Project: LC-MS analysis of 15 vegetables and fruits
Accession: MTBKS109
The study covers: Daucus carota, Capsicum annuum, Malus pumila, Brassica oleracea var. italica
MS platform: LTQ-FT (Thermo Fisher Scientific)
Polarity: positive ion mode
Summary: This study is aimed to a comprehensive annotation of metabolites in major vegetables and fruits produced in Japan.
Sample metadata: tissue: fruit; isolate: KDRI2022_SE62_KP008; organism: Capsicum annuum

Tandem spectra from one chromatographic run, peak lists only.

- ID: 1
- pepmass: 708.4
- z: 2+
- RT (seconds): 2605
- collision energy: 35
| mz | height % |
| :-: | :-: |
| 271.4 | 11 |
| 323.1 | 14 |
| 405.3 | 13 |
| 480.3 | 11 |
| 553.8 | 39 |
| 585.3 | 26 |
| 613.8 | 12 |
| 627.1 | 16 |
| 649.9 | 16 |
| 657.4 | 43 |
| 662.7 | 23 |
| 664.3 | 36 |
| 666.7 | 11 |
| 673.2 | 31 |
| 689.7 | 28 |
| 695.0 | 13 |
| 698.6 | 10 |
| 719.2 | 17 |
| 744.0 | 11 |
| 775.4 | 17 |
| 778.6 | 28 |
| 783.2 | 20 |
| 789.3 | 26 |
| 807.5 | 15 |
| 819.4 | 100 |
| 849.0 | 27 |
| 853.3 | 16 |
| 855.9 | 13 |
| 910.7 | 45 |
| 927.5 | 11 |
| 965.5 | 24 |
| 971.5 | 41 |
| 988.0 | 15 |
| 1035.9 | 27 |
| 1107.5 | 14 |
| 1188.2 | 12 |
//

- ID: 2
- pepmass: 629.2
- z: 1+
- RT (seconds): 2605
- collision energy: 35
| mz | height % |
| :-: | :-: |
| 322.1 | 30 |
| 323.2 | 29 |
| 468.3 | 6 |
| 500.1 | 41 |
| 501.2 | 100 |
| 555.0 | 5 |
| 594.3 | 4 |
| 611.5 | 3 |
| 612.2 | 26 |
//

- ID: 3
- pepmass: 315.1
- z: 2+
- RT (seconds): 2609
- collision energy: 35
| mz | height % |
| :-: | :-: |
| 104.9 | 2 |
| 106.9 | 5 |
| 108.9 | 11 |
| 129.9 | 21 |
| 133.0 | 20 |
| 134.1 | 2 |
| 151.0 | 14 |
| 202.1 | 3 |
| 233.1 | 4 |
| 245.0 | 4 |
| 250.7 | 2 |
| 254.6 | 4 |
| 270.7 | 100 |
| 271.6 | 8 |
| 277.7 | 5 |
| 297.1 | 2 |
| 304.2 | 2 |
| 306.3 | 23 |
| 307.2 | 4 |
| 308.1 | 12 |
| 322.1 | 10 |
| 339.1 | 10 |
| 340.2 | 2 |
| 372.0 | 79 |
| 373.1 | 10 |
| 374.1 | 6 |
| 500.1 | 7 |
| 501.1 | 2 |
| 554.3 | 3 |
//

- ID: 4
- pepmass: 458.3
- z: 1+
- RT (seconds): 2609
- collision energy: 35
| mz | height % |
| :-: | :-: |
| 144.0 | 26 |
| 246.2 | 6 |
| 270.2 | 7 |
| 288.1 | 75 |
| 304.3 | 3 |
| 306.1 | 100 |
| 376.2 | 5 |
| 440.3 | 4 |
//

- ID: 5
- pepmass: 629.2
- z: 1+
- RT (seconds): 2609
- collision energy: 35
| mz | height % |
| :-: | :-: |
| 322.1 | 38 |
| 500.1 | 100 |
| 554.3 | 2 |
| 611.1 | 20 |
//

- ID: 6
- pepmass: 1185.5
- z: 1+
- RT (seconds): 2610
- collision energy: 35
| mz | height % |
| :-: | :-: |
| 675.3 | 36 |
| 701.6 | 23 |
| 785.9 | 11 |
| 855.2 | 17 |
| 864.4 | 32 |
| 923.5 | 16 |
| 954.2 | 53 |
| 971.5 | 10 |
| 1016.0 | 17 |
| 1026.6 | 82 |
| 1029.6 | 47 |
| 1042.0 | 47 |
| 1049.0 | 53 |
| 1067.1 | 12 |
| 1122.1 | 50 |
| 1144.1 | 17 |
| 1163.4 | 38 |
| 1166.4 | 100 |
| 1167.5 | 37 |
| 1169.0 | 93 |
//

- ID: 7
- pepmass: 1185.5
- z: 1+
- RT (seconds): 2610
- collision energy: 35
| mz | height % |
| :-: | :-: |
| 364.3 | 23 |
| 536.1 | 65 |
| 601.5 | 27 |
| 646.6 | 54 |
| 668.1 | 31 |
| 732.9 | 10 |
| 790.5 | 32 |
| 807.3 | 50 |
| 855.4 | 39 |
| 862.7 | 48 |
| 903.6 | 100 |
| 970.3 | 28 |
| 1021.0 | 22 |
| 1023.4 | 13 |
| 1061.3 | 27 |
| 1083.2 | 18 |
| 1087.5 | 37 |
| 1106.5 | 82 |
//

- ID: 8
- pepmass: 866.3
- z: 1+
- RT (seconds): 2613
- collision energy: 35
| mz | height % |
| :-: | :-: |
| 263.4 | 3 |
| 298.7 | 5 |
| 299.3 | 36 |
| 317.3 | 3 |
| 364.4 | 8 |
| 420.3 | 21 |
| 438.1 | 100 |
| 552.7 | 3 |
| 600.0 | 4 |
| 608.1 | 2 |
| 650.0 | 3 |
| 673.1 | 5 |
| 686.2 | 7 |
| 703.4 | 5 |
| 704.2 | 7 |
| 762.2 | 2 |
| 780.8 | 2 |
| 791.2 | 2 |
| 808.3 | 9 |
| 815.8 | 2 |
| 820.1 | 5 |
| 830.1 | 10 |
| 833.2 | 4 |
| 839.5 | 3 |
| 840.5 | 3 |
| 847.9 | 35 |
| 848.5 | 4 |
| 849.4 | 2 |
| 853.5 | 10 |
//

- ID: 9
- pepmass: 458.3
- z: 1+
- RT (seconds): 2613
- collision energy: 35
| mz | height % |
| :-: | :-: |
| 144.0 | 32 |
| 246.0 | 6 |
| 270.2 | 7 |
| 288.2 | 100 |
| 304.2 | 4 |
| 306.1 | 86 |
| 376.2 | 8 |
| 440.2 | 8 |
//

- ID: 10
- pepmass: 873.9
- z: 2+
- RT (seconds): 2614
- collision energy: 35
| mz | height % |
| :-: | :-: |
| 397.1 | 3 |
| 427.1 | 2 |
| 472.3 | 21 |
| 544.4 | 3 |
| 616.2 | 3 |
| 619.2 | 36 |
| 634.2 | 4 |
| 687.4 | 5 |
| 704.6 | 3 |
| 705.4 | 6 |
| 713.4 | 3 |
| 721.4 | 7 |
| 730.5 | 3 |
| 762.9 | 9 |
| 763.8 | 3 |
| 768.9 | 3 |
| 772.8 | 5 |
| 773.9 | 2 |
| 777.9 | 54 |
| 786.9 | 41 |
| 822.5 | 3 |
| 827.5 | 15 |
| 836.4 | 83 |
| 855.2 | 3 |
| 983.1 | 4 |
| 991.1 | 3 |
| 1029.6 | 4 |
| 1042.7 | 17 |
| 1054.9 | 2 |
| 1083.6 | 2 |
| 1113.6 | 5 |
| 1128.5 | 74 |
| 1129.4 | 3 |
| 1275.6 | 100 |
| 1276.7 | 6 |
| 1400.9 | 2 |
//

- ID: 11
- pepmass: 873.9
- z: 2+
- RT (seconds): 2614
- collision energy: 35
| mz | height % |
| :-: | :-: |
| 280.1 | 2 |
| 397.1 | 4 |
| 472.3 | 22 |
| 473.3 | 4 |
| 544.4 | 3 |
| 619.3 | 32 |
| 620.4 | 6 |
| 634.1 | 3 |
| 687.0 | 6 |
| 687.8 | 2 |
| 705.1 | 3 |
| 721.5 | 5 |
| 730.2 | 4 |
| 730.9 | 4 |
| 763.0 | 4 |
| 773.0 | 3 |
| 773.7 | 2 |
| 778.1 | 64 |
| 786.8 | 27 |
| 787.4 | 16 |
| 801.0 | 2 |
| 827.6 | 13 |
| 836.6 | 100 |
| 958.5 | 3 |
| 1029.5 | 2 |
| 1042.7 | 13 |
| 1113.6 | 8 |
| 1128.4 | 63 |
| 1129.6 | 30 |
| 1228.6 | 2 |
| 1229.8 | 3 |
| 1275.6 | 75 |
| 1276.7 | 43 |
| 1343.6 | 3 |
//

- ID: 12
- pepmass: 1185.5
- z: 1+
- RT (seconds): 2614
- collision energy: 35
| mz | height % |
| :-: | :-: |
| 432.1 | 22 |
| 541.0 | 58 |
| 652.5 | 57 |
| 657.8 | 38 |
| 664.5 | 100 |
| 756.6 | 22 |
| 802.8 | 28 |
| 823.5 | 34 |
| 825.5 | 31 |
| 1027.8 | 50 |
| 1051.6 | 17 |
| 1060.1 | 44 |
| 1123.7 | 61 |
| 1140.6 | 74 |
//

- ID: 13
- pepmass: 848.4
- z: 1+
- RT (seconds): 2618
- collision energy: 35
| mz | height % |
| :-: | :-: |
| 361.3 | 2 |
| 422.4 | 4 |
| 762.4 | 24 |
| 804.5 | 100 |
//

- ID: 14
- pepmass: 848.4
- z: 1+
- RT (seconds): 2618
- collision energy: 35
| mz | height % |
| :-: | :-: |
| 343.2 | 2 |
| 361.2 | 2 |
| 422.4 | 4 |
| 762.5 | 24 |
| 763.5 | 9 |
| 804.4 | 100 |
| 805.5 | 42 |
//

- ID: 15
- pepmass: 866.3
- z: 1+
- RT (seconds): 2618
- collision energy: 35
| mz | height % |
| :-: | :-: |
| 253.1 | 4 |
| 299.2 | 40 |
| 316.0 | 2 |
| 322.9 | 2 |
| 331.2 | 3 |
| 339.3 | 3 |
| 364.3 | 4 |
| 420.2 | 52 |
| 438.1 | 100 |
| 479.4 | 2 |
| 529.5 | 3 |
| 622.9 | 3 |
| 631.0 | 2 |
| 632.1 | 3 |
| 668.2 | 3 |
| 686.4 | 7 |
| 703.8 | 4 |
| 713.4 | 6 |
| 766.4 | 4 |
| 782.2 | 3 |
| 785.4 | 7 |
| 798.9 | 4 |
| 799.8 | 10 |
| 801.1 | 10 |
| 820.4 | 9 |
| 821.3 | 2 |
| 826.7 | 3 |
| 828.0 | 4 |
| 830.6 | 4 |
| 838.7 | 15 |
| 845.0 | 4 |
| 845.9 | 8 |
| 848.0 | 42 |
| 848.9 | 13 |
| 849.7 | 3 |
| 852.9 | 6 |
//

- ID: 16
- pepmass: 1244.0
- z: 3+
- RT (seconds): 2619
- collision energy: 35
| mz | height % |
| :-: | :-: |
| 415.3 | 13 |
| 468.5 | 31 |
| 579.1 | 14 |
| 675.3 | 15 |
| 811.7 | 13 |
| 816.6 | 16 |
| 868.5 | 21 |
| 991.9 | 18 |
| 1011.2 | 36 |
| 1081.5 | 30 |
| 1082.9 | 30 |
| 1091.8 | 18 |
| 1097.4 | 43 |
| 1139.3 | 35 |
| 1145.3 | 16 |
| 1150.6 | 19 |
| 1178.9 | 70 |
| 1184.5 | 37 |
| 1198.8 | 64 |
| 1199.4 | 100 |
| 1218.2 | 34 |
| 1223.6 | 15 |
| 1225.4 | 35 |
| 1331.9 | 26 |
| 1340.8 | 18 |
| 1348.0 | 69 |
| 1350.2 | 47 |
| 1470.0 | 63 |
| 1535.3 | 22 |
| 1536.0 | 16 |
| 1609.2 | 22 |
| 1664.6 | 23 |
| 1673.7 | 96 |
| 1748.6 | 27 |
| 1749.9 | 35 |
| 1757.8 | 73 |
//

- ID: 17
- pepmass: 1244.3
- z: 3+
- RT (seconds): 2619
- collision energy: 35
| mz | height % |
| :-: | :-: |
| 383.2 | 6 |
| 468.2 | 11 |
| 469.4 | 15 |
| 718.1 | 12 |
| 815.5 | 7 |
| 925.2 | 6 |
| 1039.0 | 20 |
| 1052.7 | 7 |
| 1097.4 | 19 |
| 1099.0 | 6 |
| 1129.8 | 6 |
| 1158.6 | 6 |
| 1159.7 | 7 |
| 1184.2 | 8 |
| 1199.7 | 49 |
| 1225.7 | 9 |
| 1274.2 | 8 |
| 1285.5 | 8 |
| 1309.2 | 9 |
| 1324.3 | 14 |
| 1344.8 | 14 |
| 1434.5 | 11 |
| 1442.7 | 22 |
| 1500.4 | 20 |
| 1519.5 | 13 |
| 1535.6 | 16 |
| 1536.7 | 13 |
| 1545.2 | 9 |
| 1656.0 | 18 |
| 1657.7 | 6 |
| 1665.3 | 27 |
| 1673.7 | 100 |
| 1674.6 | 15 |
| 1731.3 | 11 |
| 1749.1 | 28 |
| 1757.5 | 38 |
//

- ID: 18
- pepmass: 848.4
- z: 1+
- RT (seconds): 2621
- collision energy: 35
| mz | height % |
| :-: | :-: |
| 361.2 | 3 |
| 422.5 | 5 |
| 762.5 | 25 |
| 804.4 | 100 |
//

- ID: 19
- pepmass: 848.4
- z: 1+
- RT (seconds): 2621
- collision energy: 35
| mz | height % |
| :-: | :-: |
| 361.3 | 2 |
| 422.3 | 4 |
| 762.4 | 24 |
| 763.6 | 9 |
| 804.5 | 100 |
| 805.5 | 45 |
//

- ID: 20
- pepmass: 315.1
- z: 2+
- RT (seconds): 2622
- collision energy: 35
| mz | height % |
| :-: | :-: |
| 104.9 | 2 |
| 107.0 | 3 |
| 108.9 | 15 |
| 130.0 | 17 |
| 133.0 | 18 |
| 150.9 | 18 |
| 202.1 | 4 |
| 244.9 | 3 |
| 250.6 | 5 |
| 254.6 | 12 |
| 270.6 | 51 |
| 271.8 | 2 |
| 277.6 | 5 |
| 292.0 | 3 |
| 297.2 | 4 |
| 306.3 | 27 |
| 308.0 | 7 |
| 322.1 | 12 |
| 339.0 | 6 |
| 372.1 | 100 |
| 373.1 | 7 |
| 500.2 | 13 |
| 554.2 | 4 |
//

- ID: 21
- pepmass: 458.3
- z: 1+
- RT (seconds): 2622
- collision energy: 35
| mz | height % |
| :-: | :-: |
| 144.0 | 21 |
| 152.9 | 2 |
| 246.1 | 5 |
| 252.2 | 2 |
| 270.3 | 6 |
| 286.2 | 5 |
| 288.2 | 100 |
| 304.2 | 12 |
| 306.2 | 54 |
| 376.3 | 2 |
| 440.4 | 11 |
//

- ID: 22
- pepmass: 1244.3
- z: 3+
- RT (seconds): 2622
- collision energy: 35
| mz | height % |
| :-: | :-: |
| 383.2 | 32 |
| 468.2 | 11 |
| 667.7 | 9 |
| 740.0 | 10 |
| 827.2 | 22 |
| 875.8 | 12 |
| 985.2 | 21 |
| 1027.5 | 9 |
| 1073.6 | 25 |
| 1079.5 | 21 |
| 1097.5 | 15 |
| 1162.9 | 10 |
| 1178.9 | 10 |
| 1199.5 | 52 |
| 1200.5 | 25 |
| 1217.1 | 16 |
| 1225.4 | 30 |
| 1309.4 | 21 |
| 1321.3 | 13 |
| 1344.7 | 19 |
| 1370.4 | 14 |
| 1442.8 | 100 |
| 1493.2 | 26 |
| 1495.0 | 10 |
| 1536.1 | 10 |
| 1544.4 | 14 |
| 1545.4 | 11 |
| 1565.4 | 14 |
| 1583.4 | 15 |
| 1609.1 | 24 |
| 1650.6 | 11 |
| 1655.6 | 14 |
| 1664.5 | 13 |
| 1673.7 | 81 |
| 1739.4 | 9 |
| 1757.9 | 54 |
//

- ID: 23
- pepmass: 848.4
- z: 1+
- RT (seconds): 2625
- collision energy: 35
| mz | height % |
| :-: | :-: |
| 361.2 | 2 |
| 422.4 | 3 |
| 762.4 | 23 |
| 804.4 | 100 |
//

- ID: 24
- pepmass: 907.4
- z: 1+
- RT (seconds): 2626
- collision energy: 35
| mz | height % |
| :-: | :-: |
| 268.1 | 31 |
| 284.3 | 11 |
| 438.2 | 33 |
| 474.9 | 44 |
| 551.8 | 9 |
| 557.6 | 24 |
| 567.0 | 12 |
| 585.3 | 17 |
| 612.2 | 18 |
| 641.0 | 15 |
| 654.3 | 21 |
| 677.4 | 15 |
| 708.6 | 11 |
| 712.9 | 19 |
| 724.9 | 35 |
| 727.4 | 17 |
| 742.4 | 11 |
| 745.2 | 46 |
| 748.7 | 35 |
| 771.9 | 17 |
| 785.9 | 20 |
| 789.9 | 18 |
| 793.6 | 14 |
| 794.5 | 65 |
| 799.2 | 21 |
| 803.0 | 35 |
| 805.4 | 25 |
| 808.5 | 18 |
| 823.9 | 67 |
| 836.5 | 31 |
| 863.5 | 54 |
| 889.4 | 60 |
| 890.4 | 100 |
//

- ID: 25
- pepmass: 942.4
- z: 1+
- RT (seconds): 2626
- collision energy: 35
| mz | height % |
| :-: | :-: |
| 425.4 | 25 |
| 476.1 | 28 |
| 497.0 | 26 |
| 567.2 | 43 |
| 626.3 | 52 |
| 636.3 | 24 |
| 643.1 | 82 |
| 695.5 | 18 |
| 714.5 | 36 |
| 736.9 | 31 |
| 741.5 | 61 |
| 742.5 | 23 |
| 748.1 | 22 |
| 756.5 | 62 |
| 768.5 | 35 |
| 772.6 | 51 |
| 779.2 | 28 |
| 796.6 | 27 |
| 797.4 | 32 |
| 828.0 | 62 |
| 846.4 | 21 |
| 847.8 | 29 |
| 848.5 | 98 |
| 850.7 | 63 |
| 869.5 | 42 |
| 871.5 | 27 |
| 880.3 | 18 |
| 881.0 | 58 |
| 885.4 | 58 |
| 886.5 | 20 |
| 896.7 | 62 |
| 897.9 | 49 |
| 899.0 | 27 |
| 918.2 | 19 |
| 924.3 | 62 |
| 925.8 | 100 |
//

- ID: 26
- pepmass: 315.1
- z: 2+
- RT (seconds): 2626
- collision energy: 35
| mz | height % |
| :-: | :-: |
| 106.9 | 3 |
| 109.0 | 16 |
| 129.9 | 21 |
| 133.0 | 19 |
| 150.9 | 22 |
| 169.1 | 3 |
| 202.0 | 3 |
| 245.1 | 4 |
| 250.5 | 3 |
| 254.6 | 11 |
| 270.6 | 58 |
| 277.6 | 3 |
| 292.1 | 3 |
| 297.1 | 5 |
| 306.3 | 22 |
| 307.2 | 2 |
| 308.1 | 8 |
| 322.1 | 8 |
| 339.1 | 6 |
| 372.0 | 100 |
| 373.0 | 6 |
| 500.2 | 18 |
| 554.2 | 3 |
//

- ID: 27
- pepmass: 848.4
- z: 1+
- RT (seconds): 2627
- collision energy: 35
| mz | height % |
| :-: | :-: |
| 361.2 | 2 |
| 422.4 | 5 |
| 762.4 | 21 |
| 763.4 | 11 |
| 804.4 | 100 |
| 805.5 | 41 |
//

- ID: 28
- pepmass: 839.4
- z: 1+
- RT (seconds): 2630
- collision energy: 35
| mz | height % |
| :-: | :-: |
| 339.1 | 5 |
| 453.1 | 14 |
| 514.4 | 8 |
| 515.6 | 16 |
| 537.5 | 10 |
| 556.6 | 10 |
| 565.4 | 40 |
| 569.0 | 17 |
| 573.3 | 29 |
| 575.1 | 17 |
| 621.9 | 14 |
| 641.5 | 23 |
| 643.3 | 13 |
| 673.4 | 7 |
| 677.1 | 19 |
| 682.5 | 16 |
| 699.5 | 30 |
| 704.3 | 15 |
| 726.6 | 19 |
| 728.8 | 30 |
| 751.4 | 12 |
| 757.3 | 17 |
| 759.3 | 8 |
| 777.7 | 8 |
| 780.6 | 44 |
| 783.2 | 10 |
| 795.3 | 27 |
| 796.3 | 4 |
| 810.3 | 35 |
| 821.4 | 100 |
//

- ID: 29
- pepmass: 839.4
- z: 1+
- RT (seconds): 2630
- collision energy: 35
| mz | height % |
| :-: | :-: |
| 380.2 | 11 |
| 400.2 | 15 |
| 516.0 | 16 |
| 522.2 | 12 |
| 533.6 | 10 |
| 548.1 | 17 |
| 567.6 | 13 |
| 571.5 | 14 |
| 587.6 | 20 |
| 606.9 | 29 |
| 626.0 | 10 |
| 657.3 | 18 |
| 660.6 | 22 |
| 667.7 | 13 |
| 670.8 | 13 |
| 678.6 | 42 |
| 679.2 | 18 |
| 688.2 | 14 |
| 722.8 | 22 |
| 726.7 | 16 |
| 741.5 | 28 |
| 742.1 | 14 |
| 751.4 | 15 |
| 756.4 | 16 |
| 779.6 | 21 |
| 781.4 | 19 |
| 783.4 | 53 |
| 787.6 | 14 |
| 792.2 | 10 |
| 795.5 | 19 |
| 804.4 | 100 |
| 811.8 | 63 |
| 814.3 | 80 |
| 815.9 | 19 |
| 822.5 | 49 |
| 824.6 | 70 |
//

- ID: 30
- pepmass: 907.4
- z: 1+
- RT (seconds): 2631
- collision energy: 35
| mz | height % |
| :-: | :-: |
| 408.5 | 12 |
| 490.7 | 18 |
| 604.3 | 44 |
| 641.9 | 28 |
| 666.3 | 8 |
| 685.2 | 12 |
| 695.3 | 18 |
| 708.3 | 7 |
| 709.4 | 24 |
| 744.8 | 56 |
| 745.7 | 7 |
| 770.3 | 18 |
| 793.7 | 22 |
| 799.6 | 7 |
| 805.5 | 47 |
| 820.9 | 27 |
| 823.2 | 31 |
| 836.2 | 70 |
| 858.2 | 24 |
| 862.8 | 20 |
| 871.4 | 9 |
| 875.3 | 12 |
| 886.2 | 100 |
| 889.0 | 15 |
//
